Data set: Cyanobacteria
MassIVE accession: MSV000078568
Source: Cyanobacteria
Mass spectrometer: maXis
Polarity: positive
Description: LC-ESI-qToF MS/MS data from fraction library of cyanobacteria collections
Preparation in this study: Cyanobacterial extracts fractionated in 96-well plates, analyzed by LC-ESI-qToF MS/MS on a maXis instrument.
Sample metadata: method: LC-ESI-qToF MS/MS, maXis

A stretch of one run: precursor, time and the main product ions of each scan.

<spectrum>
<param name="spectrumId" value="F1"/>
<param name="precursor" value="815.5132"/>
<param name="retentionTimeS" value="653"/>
<m_z>161.122 226.953 265.966 378.248 429.775 441.292 442.870 461.311 507.341 510.857 543.870 745.423 748.518 767.505 775.232 801.557 803.525 812.106 812.561 812.804 813.495 815.516</m_z>
<intensity>7 24 8 8 8 9 8 8 7 9 7 8 8 8 9 8 8 8 10 17 7 100</intensity>
</spectrum>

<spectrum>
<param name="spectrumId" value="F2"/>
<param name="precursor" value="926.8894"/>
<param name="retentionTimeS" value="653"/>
<m_z>153.055 226.949 235.212 337.218 362.917 428.291 446.366 494.567 495.569 496.571 499.206 508.579 510.561 523.603 525.718 669.450 680.494 696.474 796.769 907.102 911.111 923.016</m_z>
<intensity>4 13 4 5 5 4 4 100 55 12 5 8 5 4 4 4 4 7 5 4 5 4</intensity>
</spectrum>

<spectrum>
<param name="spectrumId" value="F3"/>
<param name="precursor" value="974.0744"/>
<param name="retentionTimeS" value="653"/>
<m_z>226.953 228.975 242.924 257.070 280.173 294.937 320.880 339.312 362.930 365.065 400.804 430.916 441.299 458.937 494.499 494.565 495.569 496.569 566.887 702.861 770.872 840.839</m_z>
<intensity>23 6 6 5 5 6 9 6 12 5 5 10 7 6 6 100 43 13 10 10 6 6</intensity>
</spectrum>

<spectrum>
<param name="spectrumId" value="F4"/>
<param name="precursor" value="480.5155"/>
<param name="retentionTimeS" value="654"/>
<m_z>95.084 184.066 209.032 228.230 242.286 248.138 256.262 256.293 257.266 283.145 284.293 306.885 411.230 433.329 441.297 442.304 442.367 443.312 444.257 460.284 477.314 480.515</m_z>
<intensity>4 2 4 4 3 2 9 4 4 2 4 3 3 3 21 5 3 4 3 2 4 100</intensity>
</spectrum>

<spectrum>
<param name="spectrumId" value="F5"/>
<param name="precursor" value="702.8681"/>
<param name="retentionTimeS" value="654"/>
<m_z>109.100 136.912 157.102 158.967 226.951 228.958 265.963 271.083 278.187 353.910 362.926 388.853 401.936 430.257 430.916 431.907 446.310 455.305 464.273 498.899 508.331 566.900</m_z>
<intensity>10 12 14 41 100 11 10 26 13 12 37 10 12 12 66 17 11 10 11 15 11 20</intensity>
</spectrum>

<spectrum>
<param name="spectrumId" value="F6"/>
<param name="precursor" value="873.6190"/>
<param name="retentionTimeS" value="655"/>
<m_z>158.963 226.950 329.182 362.925 401.937 430.918 438.503 439.506 440.520 441.294 442.304 455.313 456.318 457.308 494.082 512.346 566.891 702.865 832.967 870.689 871.586 871.700</m_z>
<intensity>19 23 14 33 19 15 81 42 18 88 15 100 21 15 16 15 15 22 14 14 14 15</intensity>
</spectrum>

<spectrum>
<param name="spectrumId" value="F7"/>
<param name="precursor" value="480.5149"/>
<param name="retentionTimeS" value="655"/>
<m_z>127.151 150.027 153.109 165.089 167.030 228.229 228.264 242.287 242.932 256.262 257.272 308.784 373.070 401.297 416.269 433.331 441.294 442.303 477.226 477.302 478.823 480.515</m_z>
<intensity>2 3 2 2 3 3 2 2 2 8 3 2 2 2 2 3 13 4 3 2 2 100</intensity>
</spectrum>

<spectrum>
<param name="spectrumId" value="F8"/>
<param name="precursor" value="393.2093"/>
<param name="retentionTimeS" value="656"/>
<m_z>95.910 129.992 158.963 189.051 195.121 214.922 226.134 226.962 234.132 248.052 305.175 329.084 355.281 363.233 390.239 391.088 391.188 391.222 393.208</m_z>
<intensity>6 5 7 4 4 5 5 6 4 4 5 4 4 5 4 4 9 4 100</intensity>
</spectrum>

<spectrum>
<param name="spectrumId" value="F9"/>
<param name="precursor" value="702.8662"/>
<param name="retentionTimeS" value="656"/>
<m_z>130.960 135.004 158.965 175.136 217.139 223.024 223.803 225.157 226.950 362.923 430.914 431.921 432.782 453.541 498.894 501.073 525.306 566.892 599.582 634.892 660.926 699.384</m_z>
<intensity>12 10 22 12 11 14 14 11 100 56 65 24 12 14 25 14 11 13 12 14 14 12</intensity>
</spectrum>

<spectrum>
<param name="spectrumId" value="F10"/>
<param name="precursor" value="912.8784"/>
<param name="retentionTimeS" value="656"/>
<m_z>107.965 158.966 174.934 226.948 242.941 265.965 336.300 438.499 480.540 493.825 494.564 495.567 496.572 565.249 567.883 607.273 632.178 644.422 708.965 773.014 812.886 895.257</m_z>
<intensity>6 5 5 11 5 8 6 14 14 5 100 35 12 6 6 5 6 5 6 6 6 6</intensity>
</spectrum>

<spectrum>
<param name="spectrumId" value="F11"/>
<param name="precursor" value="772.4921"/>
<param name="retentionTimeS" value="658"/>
<m_z>133.064 158.932 175.108 185.874 226.908 227.927 228.911 320.806 362.858 401.863 430.834 438.836 498.806 513.221 566.781 567.788 569.199 589.280 634.754 642.812 705.367 770.573</m_z>
<intensity>12 39 14 12 100 13 13 14 35 25 45 12 54 13 41 13 13 15 20 13 17 14</intensity>
</spectrum>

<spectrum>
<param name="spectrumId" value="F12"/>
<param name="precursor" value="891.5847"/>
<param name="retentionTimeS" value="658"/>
<m_z>208.997 216.887 218.873 226.909 268.919 297.020 309.075 410.175 416.893 429.226 455.080 455.224 456.229 463.768 498.798 634.758 644.795 741.166 840.660 887.364 888.350 889.371</m_z>
<intensity>11 9 10 40 10 10 9 12 9 9 9 100 44 11 14 9 9 11 10 11 14 22</intensity>
</spectrum>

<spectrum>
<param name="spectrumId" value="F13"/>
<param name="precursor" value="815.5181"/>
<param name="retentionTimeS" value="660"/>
<m_z>139.071 158.954 219.129 226.938 282.182 362.903 397.734 455.295 498.862 541.325 572.836 577.844 643.381 746.367 782.650 791.679 803.088 811.983 812.499 812.675 813.453 813.587</m_z>
<intensity>43 53 41 84 42 49 43 47 52 43 43 41 42 49 46 52 47 77 100 45 64 44</intensity>
</spectrum>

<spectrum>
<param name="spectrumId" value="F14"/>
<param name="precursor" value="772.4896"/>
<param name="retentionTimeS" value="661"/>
<m_z>143.101 158.954 185.798 226.938 362.905 368.729 373.222 430.886 498.870 562.330 566.862 567.870 584.850 605.872 665.984 683.421 702.765 722.518 724.453 762.872 769.628 770.819</m_z>
<intensity>17 45 16 100 33 17 15 53 43 15 42 18 17 36 17 18 16 17 24 17 17 22</intensity>
</spectrum>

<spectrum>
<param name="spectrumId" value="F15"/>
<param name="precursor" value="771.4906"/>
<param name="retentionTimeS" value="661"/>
<m_z>158.957 215.138 226.937 228.938 265.945 289.155 294.916 302.168 351.206 362.910 430.890 469.895 498.872 499.876 566.859 634.840 702.823 733.440 743.060 753.875 768.801 769.781</m_z>
<intensity>19 14 100 14 32 14 16 13 13 40 70 13 85 15 39 34 16 14 17 15 15 16</intensity>
</spectrum>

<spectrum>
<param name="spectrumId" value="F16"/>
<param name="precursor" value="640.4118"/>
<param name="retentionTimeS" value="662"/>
<m_z>128.101 158.953 171.055 191.161 267.035 327.115 361.091 444.944 488.240 504.808 504.906 507.102 553.272 569.285 570.297 592.518 598.341 620.612 637.374 637.646 638.466 638.644</m_z>
<intensity>41 39 39 39 41 41 55 41 47 40 41 42 48 100 65 50 39 40 40 40 42 41</intensity>
</spectrum>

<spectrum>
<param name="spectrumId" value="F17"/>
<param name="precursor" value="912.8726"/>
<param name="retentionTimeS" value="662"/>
<m_z>129.980 218.070 226.939 270.959 271.313 438.478 439.473 480.527 480.728 493.116 494.536 495.538 496.540 513.990 527.815 533.151 538.010 543.346 566.861 673.840 910.258 910.820</m_z>
<intensity>8 7 27 9 7 33 19 7 6 6 100 45 15 8 6 7 7 8 7 8 8 6</intensity>
</spectrum>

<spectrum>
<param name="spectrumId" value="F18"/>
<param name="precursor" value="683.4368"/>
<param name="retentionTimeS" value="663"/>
<m_z>129.983 158.963 203.044 254.965 297.200 330.230 347.243 350.183 475.516 521.600 532.332 567.026 576.563 613.341 635.316 670.453 679.409 680.447 680.613 681.415 681.489 683.434</m_z>
<intensity>5 5 5 8 7 6 6 6 8 5 5 5 6 9 5 5 5 7 5 8 6 100</intensity>
</spectrum>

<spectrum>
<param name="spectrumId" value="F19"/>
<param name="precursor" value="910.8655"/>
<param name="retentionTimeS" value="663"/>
<m_z>115.074 226.951 265.967 300.983 395.237 430.910 480.549 482.791 494.568 495.567 511.356 540.866 566.900 623.428 643.247 770.970 771.865 821.804 822.837 890.561 907.869 907.977</m_z>
<intensity>7 25 10 7 9 14 11 7 100 46 10 10 9 9 8 8 8 8 9 8 7 9</intensity>
</spectrum>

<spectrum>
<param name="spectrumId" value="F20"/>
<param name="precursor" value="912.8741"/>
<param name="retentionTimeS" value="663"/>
<m_z>179.115 228.151 265.964 283.112 362.920 373.990 434.329 438.502 441.300 494.564 495.572 496.574 505.352 510.357 787.017 846.561 869.584 909.599 910.598 910.886 911.108 911.357</m_z>
<intensity>9 9 13 10 11 8 8 45 9 100 44 23 10 9 10 9 10 9 10 9 9 9</intensity>
</spectrum>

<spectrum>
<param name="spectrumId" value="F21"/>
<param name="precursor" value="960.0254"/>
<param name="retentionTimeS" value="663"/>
<m_z>158.956 226.954 242.930 284.305 294.938 310.196 320.864 359.137 393.885 430.913 438.499 480.512 481.515 489.986 494.561 495.560 522.593 524.833 545.532 553.356 643.363 661.271</m_z>
<intensity>9 30 14 9 8 10 16 8 9 11 9 100 44 9 24 11 18 9 8 9 10 13</intensity>
</spectrum>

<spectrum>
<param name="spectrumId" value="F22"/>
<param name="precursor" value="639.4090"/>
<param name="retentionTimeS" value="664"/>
<m_z>157.071 158.955 159.955 225.930 226.934 227.939 228.946 252.851 284.248 285.108 302.967 337.955 363.902 396.722 440.931 449.097 500.970 511.537 617.343 637.241 637.367 637.426</m_z>
<intensity>39 47 90 44 73 40 59 46 46 43 39 48 42 49 42 40 47 45 40 48 100 59</intensity>
</spectrum>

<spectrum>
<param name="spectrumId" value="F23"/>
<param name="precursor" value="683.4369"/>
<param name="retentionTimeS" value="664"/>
<m_z>158.957 175.074 191.147 201.119 202.108 265.146 265.953 271.142 364.909 375.219 401.920 402.730 496.223 518.329 544.362 613.305 614.310 626.356 638.981 657.899 677.118 681.694</m_z>
<intensity>86 69 89 86 66 73 84 86 84 74 66 86 74 66 81 71 100 69 73 87 90 79</intensity>
</spectrum>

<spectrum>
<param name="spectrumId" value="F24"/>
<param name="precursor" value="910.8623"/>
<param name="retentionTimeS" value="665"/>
<m_z>158.951 226.937 228.961 230.140 246.233 250.158 294.929 362.905 430.889 465.279 494.536 495.341 495.536 496.542 566.840 766.448 770.785 838.769 853.264 855.512 874.786 906.800</m_z>
<intensity>13 22 9 9 9 11 8 12 14 8 100 9 57 14 10 9 11 10 8 8 9 10</intensity>
</spectrum>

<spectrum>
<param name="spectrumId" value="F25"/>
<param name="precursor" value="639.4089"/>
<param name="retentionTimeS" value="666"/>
<m_z>122.084 156.136 158.951 226.935 261.113 283.252 296.983 298.845 300.219 343.863 413.229 447.259 507.107 559.251 568.940 569.277 570.283 571.274 603.315 631.871 635.461 637.312</m_z>
<intensity>57 57 81 73 51 54 54 55 76 60 65 52 72 75 63 74 100 56 54 55 64 83</intensity>
</spectrum>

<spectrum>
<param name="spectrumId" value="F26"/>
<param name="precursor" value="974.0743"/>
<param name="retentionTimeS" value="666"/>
<m_z>158.957 226.938 294.923 306.964 362.902 480.480 481.485 494.535 495.538 496.539 497.544 502.471 516.898 526.795 566.856 600.044 666.055 673.859 702.823 770.799 838.781 907.178</m_z>
<intensity>3 12 5 3 9 5 5 100 42 10 3 4 3 3 3 3 3 5 4 3 3 3</intensity>
</spectrum>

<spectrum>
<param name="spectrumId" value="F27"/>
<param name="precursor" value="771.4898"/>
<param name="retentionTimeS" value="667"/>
<m_z>158.974 163.167 226.969 255.202 279.226 294.959 325.090 337.163 340.921 347.256 362.957 430.947 498.941 542.174 566.934 567.946 634.924 635.930 762.382 767.596 769.543 769.598</m_z>
<intensity>35 12 100 13 12 16 15 14 13 12 51 67 50 12 50 15 45 15 14 19 13 12</intensity>
</spectrum>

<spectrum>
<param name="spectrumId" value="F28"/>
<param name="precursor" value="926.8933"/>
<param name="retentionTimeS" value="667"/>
<m_z>158.981 226.968 242.946 338.994 362.955 379.948 430.949 451.538 456.873 494.961 497.313 497.606 508.614 522.645 578.618 692.867 694.503 709.553 758.559 810.333 874.414 911.688</m_z>
<intensity>38 100 25 17 27 18 19 18 22 19 17 18 22 18 18 21 22 18 18 23 17 24</intensity>
</spectrum>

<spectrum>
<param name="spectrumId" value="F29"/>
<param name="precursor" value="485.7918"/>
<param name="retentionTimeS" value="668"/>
<m_z>99.997 191.089 213.073 226.968 247.233 258.289 330.112 353.832 395.257 396.452 418.174 419.216 420.167 420.828 420.909 442.345 446.472 482.559 482.843 483.311 483.565 483.802</m_z>
<intensity>45 44 46 37 47 42 38 38 40 40 39 39 38 42 54 54 39 100 42 73 50 45</intensity>
</spectrum>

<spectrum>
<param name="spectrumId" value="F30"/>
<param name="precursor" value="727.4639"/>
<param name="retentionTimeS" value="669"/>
<m_z>214.156 226.973 272.175 320.887 403.308 430.949 444.320 474.853 482.350 534.902 609.112 641.402 645.373 663.514 664.017 682.697 685.494 686.500 696.498 713.326 725.449 725.586</m_z>
<intensity>53 99 45 72 48 62 46 46 59 45 50 50 46 47 46 54 100 54 46 58 47 47</intensity>
</spectrum>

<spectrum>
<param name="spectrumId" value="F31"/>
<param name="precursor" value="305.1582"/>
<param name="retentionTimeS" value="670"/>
<m_z>87.929 125.940 228.142 291.051 303.109 303.138 305.159</m_z>
<intensity>5 4 6 5 6 11 100</intensity>
</spectrum>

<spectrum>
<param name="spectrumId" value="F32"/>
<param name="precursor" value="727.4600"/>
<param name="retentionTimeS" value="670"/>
<m_z>108.078 215.146 226.950 252.878 317.144 317.222 320.869 384.920 438.284 460.790 508.885 525.281 533.290 580.711 592.816 653.445 657.382 686.435 699.484 709.764 725.170 727.459</m_z>
<intensity>7 8 9 10 7 8 7 7 7 8 7 8 8 8 8 12 9 15 8 10 8 100</intensity>
</spectrum>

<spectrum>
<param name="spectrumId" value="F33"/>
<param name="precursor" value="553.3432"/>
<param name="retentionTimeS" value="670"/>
<m_z>199.092 226.963 272.150 282.322 443.910 451.266 452.243 464.549 467.148 467.195 497.276 498.282 509.544 516.509 519.354 528.987 550.592 550.626 550.832 551.355 551.620 551.638</m_z>
<intensity>7 8 8 9 8 7 7 8 9 8 21 12 12 15 11 10 17 10 7 100 7 10</intensity>
</spectrum>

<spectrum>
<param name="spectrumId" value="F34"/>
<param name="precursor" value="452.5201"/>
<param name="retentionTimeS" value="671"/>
<m_z>189.019 206.033 226.246 242.078 242.282 249.922 252.867 300.332 369.394 374.719 381.293 449.319 449.357 450.222 452.516</m_z>
<intensity>17 14 13 14 16 18 14 13 15 16 20 13 12 13 100</intensity>
</spectrum>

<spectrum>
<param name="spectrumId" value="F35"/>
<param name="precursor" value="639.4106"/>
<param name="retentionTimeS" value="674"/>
<m_z>184.878 186.072 197.968 226.936 232.982 283.256 303.121 341.289 361.326 362.910 364.956 373.222 426.242 437.118 455.264 513.317 522.580 526.308 569.281 569.834 570.289 573.237</m_z>
<intensity>51 66 43 76 44 93 46 48 49 100 65 46 43 52 47 53 60 49 95 60 90 47</intensity>
</spectrum>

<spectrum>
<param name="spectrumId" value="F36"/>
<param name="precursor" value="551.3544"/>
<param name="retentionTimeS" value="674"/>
<m_z>209.005 215.071 228.219 252.869 253.203 271.134 345.897 472.326 477.413 481.239 482.245 492.516 493.514 497.260 503.228 508.509 518.312 548.555 549.282 549.307 549.392 549.550</m_z>
<intensity>41 44 39 32 44 32 39 45 34 86 42 42 44 57 44 34 41 42 88 95 100 58</intensity>
</spectrum>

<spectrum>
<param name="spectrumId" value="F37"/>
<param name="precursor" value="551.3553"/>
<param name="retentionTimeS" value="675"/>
<m_z>177.089 254.126 255.193 255.260 277.150 298.315 335.103 425.166 443.271 465.201 481.202 482.211 492.484 497.216 503.189 540.272 548.300 548.519 548.784 549.261 549.345 549.513</m_z>
<intensity>44 52 50 50 47 50 43 46 48 51 88 76 67 90 55 56 55 89 50 66 100 44</intensity>
</spectrum>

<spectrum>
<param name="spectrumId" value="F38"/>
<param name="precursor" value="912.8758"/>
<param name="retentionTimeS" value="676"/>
<m_z>200.929 226.924 265.930 291.179 310.907 362.887 423.117 474.901 494.510 495.514 495.571 495.788 496.505 506.269 563.776 583.081 598.322 626.356 857.705 861.971 911.006 911.299</m_z>
<intensity>12 10 11 8 9 9 8 8 100 54 11 8 14 9 8 8 8 9 7 7 12 7</intensity>
</spectrum>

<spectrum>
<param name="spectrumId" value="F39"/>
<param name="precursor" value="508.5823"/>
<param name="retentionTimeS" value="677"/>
<m_z>114.084 217.098 254.270 257.288 262.915 285.327 329.184 352.367 371.152 373.164 437.211 438.217 441.271 450.237 463.153 469.295 499.324 505.246 505.308 506.382 506.493 506.546</m_z>
<intensity>57 74 53 55 59 59 59 61 53 52 87 80 98 52 57 89 63 100 61 53 76 86</intensity>
</spectrum>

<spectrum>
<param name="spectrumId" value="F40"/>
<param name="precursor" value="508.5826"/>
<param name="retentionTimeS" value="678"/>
<m_z>196.126 201.085 218.988 261.166 284.314 285.319 311.220 359.241 381.131 403.182 411.250 421.248 437.263 438.269 439.313 441.323 442.336 469.364 492.586 506.345 506.468 506.604</m_z>
<intensity>33 41 34 41 66 63 36 36 32 39 51 44 56 55 40 80 58 39 64 39 33 100</intensity>
</spectrum>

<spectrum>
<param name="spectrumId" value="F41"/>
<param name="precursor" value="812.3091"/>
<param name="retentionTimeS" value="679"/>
<m_z>133.992 215.164 226.969 265.982 277.217 336.945 362.952 365.166 387.966 476.843 585.682 605.947 669.471 707.534 708.047 775.569 782.641 797.843 808.351 808.591 809.632 810.647</m_z>
<intensity>22 24 100 37 25 21 46 27 22 29 20 22 21 21 24 25 21 28 23 34 26 25</intensity>
</spectrum>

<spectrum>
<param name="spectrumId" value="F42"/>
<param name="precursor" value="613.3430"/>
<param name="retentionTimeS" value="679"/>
<m_z>122.107 147.074 208.959 221.105 239.129 339.060 355.101 356.096 357.092 401.018 402.016 441.332 460.958 510.577 544.544 558.567 577.173 609.729 610.234 610.707 611.380 611.661</m_z>
<intensity>87 46 49 92 44 46 44 66 51 100 49 88 51 49 46 44 67 49 48 49 45 48</intensity>
</spectrum>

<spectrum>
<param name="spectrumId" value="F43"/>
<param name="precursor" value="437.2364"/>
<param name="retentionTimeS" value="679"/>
<m_z>161.996 184.867 197.945 214.236 216.900 227.181 248.868 252.846 253.847 298.065 301.141 310.840 315.110 315.153 354.086 363.908 371.124 434.152 434.227 434.258 435.170 435.254</m_z>
<intensity>39 67 42 47 38 51 39 35 51 42 43 49 36 51 56 40 90 32 42 67 100 66</intensity>
</spectrum>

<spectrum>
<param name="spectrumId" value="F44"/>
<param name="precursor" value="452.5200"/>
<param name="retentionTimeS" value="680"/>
<m_z>145.966 181.931 184.866 200.169 203.880 227.226 256.269 268.114 296.305 315.132 320.824 383.013 393.164 404.851 419.199 419.692 449.147 449.317 450.139 450.231 450.303 450.447</m_z>
<intensity>69 90 76 71 62 71 60 62 76 60 67 60 71 100 93 62 69 60 71 60 72 74</intensity>
</spectrum>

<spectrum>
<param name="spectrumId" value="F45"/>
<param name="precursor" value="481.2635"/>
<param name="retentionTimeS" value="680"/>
<m_z>223.117 226.927 228.208 228.238 229.207 254.256 283.075 284.265 325.859 357.050 382.208 413.117 425.124 438.404 441.245 447.007 462.445 478.232 478.307 478.359 479.221 479.381</m_z>
<intensity>25 28 28 25 26 25 25 27 34 25 24 26 32 31 100 37 26 27 29 26 28 42</intensity>
</spectrum>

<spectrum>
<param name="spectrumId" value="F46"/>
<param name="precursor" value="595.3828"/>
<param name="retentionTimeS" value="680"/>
<m_z>121.049 158.944 184.858 195.080 226.921 229.093 252.950 256.938 283.233 284.792 322.923 362.883 389.809 391.795 395.222 447.811 458.934 525.231 526.222 592.590 593.281 593.875</m_z>
<intensity>31 82 27 28 100 29 27 27 31 31 29 100 29 32 27 28 33 56 46 53 28 29</intensity>
</spectrum>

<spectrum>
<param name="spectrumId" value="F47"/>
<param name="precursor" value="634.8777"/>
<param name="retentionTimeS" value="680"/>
<m_z>75.010 82.043 90.968 133.070 158.945 190.145 199.067 226.082 226.925 265.928 283.224 362.883 401.892 430.866 431.870 498.847 535.282 569.238 570.250 631.266 632.191 632.501</m_z>
<intensity>15 14 17 16 88 18 14 14 100 16 15 81 14 54 24 25 14 23 17 15 14 26</intensity>
</spectrum>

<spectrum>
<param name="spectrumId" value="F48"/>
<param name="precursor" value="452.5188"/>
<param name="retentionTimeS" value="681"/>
<m_z>122.009 149.107 169.010 214.213 216.874 217.059 228.226 243.245 297.777 317.839 385.175 391.764 393.124 409.156 419.169 449.149 449.272 450.097 450.285 450.670</m_z>
<intensity>57 58 51 47 39 39 37 38 40 46 45 42 39 54 46 49 100 45 85 47</intensity>
</spectrum>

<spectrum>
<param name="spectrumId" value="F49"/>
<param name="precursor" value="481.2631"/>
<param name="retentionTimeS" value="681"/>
<m_z>207.019 214.201 225.194 226.908 228.187 232.081 235.773 240.219 256.213 285.240 293.114 438.372 439.375 441.214 442.208 472.904 478.212 478.730 479.136 479.196 479.232 479.309</m_z>
<intensity>27 27 22 27 23 31 35 27 24 28 22 41 26 100 54 22 25 29 57 27 45 65</intensity>
</spectrum>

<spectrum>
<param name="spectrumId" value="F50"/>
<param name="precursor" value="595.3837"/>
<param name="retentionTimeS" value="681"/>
<m_z>120.958 155.038 158.935 184.854 226.906 231.151 254.237 282.263 344.148 403.058 456.753 457.753 478.835 526.197 527.182 529.714 545.736 559.189 563.763 593.254 593.322 593.499</m_z>
<intensity>34 36 29 63 77 32 53 33 40 42 53 35 30 84 39 32 34 40 32 100 32 31</intensity>
</spectrum>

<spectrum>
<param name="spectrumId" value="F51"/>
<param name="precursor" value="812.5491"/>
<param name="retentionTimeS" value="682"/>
<m_z>133.079 205.136 226.939 265.953 346.219 381.205 430.887 469.903 494.559 511.277 673.849 724.864 741.838 775.724 782.835 782.885 783.063 783.275 788.179 809.378 809.479 809.538</m_z>
<intensity>41 36 100 71 44 36 49 36 44 36 63 38 39 38 40 37 40 37 36 40 41 50</intensity>
</spectrum>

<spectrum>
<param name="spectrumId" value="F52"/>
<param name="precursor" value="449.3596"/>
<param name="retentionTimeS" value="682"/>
<m_z>135.119 149.008 158.955 163.135 200.153 223.101 226.931 256.287 256.309 380.175 381.204 381.269 393.195 429.242 446.764 447.168 447.267</m_z>
<intensity>38 37 43 47 37 37 44 40 33 36 38 39 100 40 41 37 49</intensity>
</spectrum>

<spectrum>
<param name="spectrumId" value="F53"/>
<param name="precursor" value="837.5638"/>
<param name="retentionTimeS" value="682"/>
<m_z>158.955 209.106 226.939 301.176 362.902 427.245 430.889 455.277 494.561 537.314 565.227 566.859 613.356 634.846 638.907 702.817 717.771 748.261 753.890 772.433 835.531 835.654</m_z>
<intensity>22 11 100 11 16 12 24 10 12 11 13 33 11 22 11 12 11 13 13 20 11 12</intensity>
</spectrum>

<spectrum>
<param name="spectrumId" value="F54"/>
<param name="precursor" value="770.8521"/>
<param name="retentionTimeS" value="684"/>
<m_z>108.074 158.955 226.937 265.949 331.709 362.903 427.265 430.889 498.870 499.869 566.854 576.983 605.878 634.832 636.841 702.825 753.659 759.599 767.553 767.976 768.088 768.519</m_z>
<intensity>16 11 100 13 11 38 13 46 41 24 17 12 14 52 11 30 11 12 13 12 12 11</intensity>
</spectrum>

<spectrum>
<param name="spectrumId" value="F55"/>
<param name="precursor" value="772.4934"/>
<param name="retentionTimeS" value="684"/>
<m_z>158.953 159.010 216.916 226.937 227.949 261.197 320.849 362.909 380.221 402.235 430.891 441.755 498.875 500.894 566.855 634.844 704.813 709.430 721.068 754.867 759.632 770.804</m_z>
<intensity>43 17 17 75 19 18 17 58 43 18 86 17 100 20 29 27 18 19 19 19 18 32</intensity>
</spectrum>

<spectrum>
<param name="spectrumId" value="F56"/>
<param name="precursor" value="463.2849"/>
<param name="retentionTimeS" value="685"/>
<m_z>158.977 159.978 188.070 210.119 210.240 226.968 228.972 231.154 265.979 275.175 276.186 288.987 327.907 393.240 395.226 396.252 419.343 443.279 452.319 460.480 461.212 461.306</m_z>
<intensity>25 12 10 11 12 100 11 13 14 11 20 11 14 22 11 10 10 12 11 17 13 25</intensity>
</spectrum>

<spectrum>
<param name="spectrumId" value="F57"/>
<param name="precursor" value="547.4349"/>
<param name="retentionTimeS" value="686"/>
<m_z>127.156 138.110 158.971 193.193 226.973 291.224 343.264 362.957 363.192 377.176 381.176 477.306 481.296 503.436 503.529 512.857 529.432 532.431 540.883 545.385 545.434 545.553</m_z>
<intensity>49 54 48 46 46 87 50 55 69 78 48 51 78 50 51 51 50 55 48 69 100 55</intensity>
</spectrum>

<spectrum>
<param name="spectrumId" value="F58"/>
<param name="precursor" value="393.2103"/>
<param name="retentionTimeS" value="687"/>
<m_z>158.969 175.089 196.123 209.177 226.970 227.219 235.147 272.160 293.041 305.174 326.162 327.184 391.221</m_z>
<intensity>100 33 27 40 23 31 27 34 35 30 27 32 37</intensity>
</spectrum>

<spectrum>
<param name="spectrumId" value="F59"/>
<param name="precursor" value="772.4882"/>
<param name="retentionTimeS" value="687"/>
<m_z>158.976 181.100 226.968 227.972 265.981 345.255 362.953 416.980 421.263 430.948 431.949 498.939 547.905 558.852 566.936 630.422 634.926 657.467 769.518 769.584 770.588 770.901</m_z>
<intensity>37 11 100 14 13 12 23 13 11 31 11 34 11 11 11 11 20 12 16 17 14 21</intensity>
</spectrum>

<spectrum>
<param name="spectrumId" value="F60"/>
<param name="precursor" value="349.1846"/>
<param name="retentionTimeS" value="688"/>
<m_z>145.969 165.169 197.974 236.300 309.965 312.697 332.324 343.744 347.134 347.161 349.184</m_z>
<intensity>4 4 5 4 5 4 4 4 11 9 100</intensity>
</spectrum>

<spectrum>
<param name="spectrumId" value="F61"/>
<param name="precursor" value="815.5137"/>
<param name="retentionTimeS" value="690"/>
<m_z>200.954 226.953 281.687 292.960 306.185 331.186 337.858 339.227 362.928 438.278 504.851 555.352 621.462 643.575 664.428 665.972 729.967 801.551 812.315 812.536 812.911 815.514</m_z>
<intensity>10 21 11 10 9 11 11 11 24 12 10 21 9 10 11 11 12 11 17 11 13 100</intensity>
</spectrum>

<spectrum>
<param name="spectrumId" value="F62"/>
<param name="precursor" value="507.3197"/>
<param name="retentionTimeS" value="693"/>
<m_z>212.231 239.091 243.099 254.281 286.301 430.916 437.236 438.236 439.151 441.294 441.331 458.295 462.934 470.318 474.802 478.086 493.567 504.282 504.349 504.510 505.513 507.320</m_z>
<intensity>8 12 8 12 9 9 26 12 10 18 9 9 11 9 8 10 9 13 13 18 12 100</intensity>
</spectrum>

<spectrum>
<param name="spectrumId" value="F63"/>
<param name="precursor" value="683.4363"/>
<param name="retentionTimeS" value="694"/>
<m_z>133.977 186.123 226.949 233.180 247.830 277.106 297.282 300.986 305.203 343.009 375.245 389.256 462.289 483.398 520.580 565.604 569.886 605.352 614.334 635.907 680.531 683.432</m_z>
<intensity>7 9 17 6 9 7 7 7 7 8 9 8 7 8 7 8 10 8 7 9 7 100</intensity>
</spectrum>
